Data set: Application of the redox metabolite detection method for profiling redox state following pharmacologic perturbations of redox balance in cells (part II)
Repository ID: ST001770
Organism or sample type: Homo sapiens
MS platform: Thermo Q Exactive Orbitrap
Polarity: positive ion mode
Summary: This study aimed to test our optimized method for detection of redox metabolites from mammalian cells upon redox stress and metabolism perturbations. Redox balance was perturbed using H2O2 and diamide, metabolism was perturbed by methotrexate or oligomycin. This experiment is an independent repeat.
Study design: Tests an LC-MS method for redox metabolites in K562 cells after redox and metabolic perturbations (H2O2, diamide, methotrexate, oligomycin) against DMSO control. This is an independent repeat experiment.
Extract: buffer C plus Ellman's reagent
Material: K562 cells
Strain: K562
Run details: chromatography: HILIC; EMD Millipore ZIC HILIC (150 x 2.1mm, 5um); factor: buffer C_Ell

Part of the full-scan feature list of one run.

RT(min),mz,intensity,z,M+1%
15.27,120.055,6.3e4,-,-
15.27,114.055,4.5e4,-,-
15.30,177.039,7.7e4,-,-
15.30,220.925,6.9e4,-,-
15.30,168.147,6.5e4,-,-
15.34,399.143,4.9e4,-,-
15.45,212.105,5.1e4,-,-
15.49,149.117,5.4e4,-,-
15.49,146.159,5.2e4,-,-
15.56,710.362,6.6e4,-,-
15.60,456.937,6.4e4,-,-
15.63,339.263,1.0e6,1,24
15.63,152.047,9.5e5,1,6
15.63,430.000,2.9e5,1,16
15.63,199.169,1.9e5,-,-
15.63,194.117,1.6e5,-,-
15.63,191.164,1.5e5,-,-
15.63,234.185,1.4e5,-,-
15.63,208.169,1.4e5,-,-
15.63,237.196,1.4e5,-,-
15.63,219.174,1.3e5,-,-
15.63,217.950,1.0e5,-,-
15.63,151.096,1.0e5,-,-
15.63,150.112,9.7e4,-,-
15.63,205.086,9.6e4,-,-
15.63,220.133,9.4e4,-,-
15.63,169.133,8.7e4,-,-
15.63,146.159,8.6e4,-,-
15.63,139.018,7.8e4,-,-
15.63,428.274,7.5e4,-,-
15.63,154.086,7.3e4,-,-
15.63,145.049,7.3e4,-,-
15.63,180.086,6.8e4,-,-
15.63,169.122,6.4e4,-,-
15.63,177.091,6.1e4,-,-
15.63,257.967,5.7e4,-,-
15.63,144.138,5.6e4,-,-
15.63,458.031,5.4e4,-,-
15.63,268.103,5.4e4,-,-
15.63,200.184,5.3e4,-,-
15.63,220.887,5.0e4,-,-
15.63,261.242,4.8e4,-,-
15.63,365.206,4.8e4,-,-
15.63,257.153,4.8e4,-,-
15.63,230.175,4.7e4,-,-
15.63,124.039,4.6e4,-,-
15.63,227.175,4.6e4,-,-
15.63,74.060,4.6e4,-,-
15.63,225.196,4.6e4,-,-
15.63,383.217,4.6e4,-,-
15.63,434.955,4.5e4,-,-
15.63,177.113,4.5e4,-,-
15.67,123.040,1.4e5,-,-
15.67,203.183,9.7e4,-,-
15.67,828.255,5.5e4,-,-
15.74,244.190,8.2e4,-,-
15.81,367.004,7.4e4,-,-
15.81,710.363,6.6e4,-,-
15.81,146.159,6.6e4,-,-
15.81,239.932,6.3e4,-,-
15.81,448.362,5.4e4,-,-
15.81,372.065,4.8e4,-,-
15.85,538.162,5.2e4,-,-
15.89,146.171,5.8e4,-,-
15.89,212.105,5.2e4,-,-
15.89,399.346,4.6e4,-,-
15.92,212.084,6.0e4,-,-
15.92,709.646,4.7e4,-,-
16.00,120.102,7.0e4,-,-
16.00,148.060,6.9e4,-,-
16.03,621.191,8.9e4,-,-
16.03,282.221,5.5e4,-,-
16.03,146.159,5.4e4,-,-
16.07,367.181,6.8e4,-,-
16.14,212.105,5.1e4,-,-
16.18,174.127,5.7e4,-,-
16.25,152.128,6.0e4,-,-
16.33,621.192,5.9e4,-,-
16.33,357.282,4.4e4,-,-
16.36,119.089,1.6e5,-,-
16.36,250.187,4.9e4,-,-
16.43,166.107,6.0e4,-,-
16.51,158.096,8.2e4,-,-
16.54,164.930,4.1e5,-,-
16.54,179.106,1.5e5,-,-
16.54,218.984,9.6e4,-,-
16.54,198.001,9.4e4,-,-
16.54,151.112,8.9e4,-,-
16.54,291.639,8.9e4,-,-
16.54,163.075,8.5e4,-,-
16.54,203.006,8.3e4,-,-
16.54,146.159,7.1e4,-,-
16.54,212.084,7.0e4,-,-
16.54,179.990,6.9e4,-,-
16.54,233.967,6.6e4,-,-
16.54,193.143,6.1e4,-,-
16.54,287.221,5.9e4,-,-
16.54,166.086,5.8e4,-,-
16.54,143.106,5.7e4,-,-
16.54,171.100,5.7e4,-,-
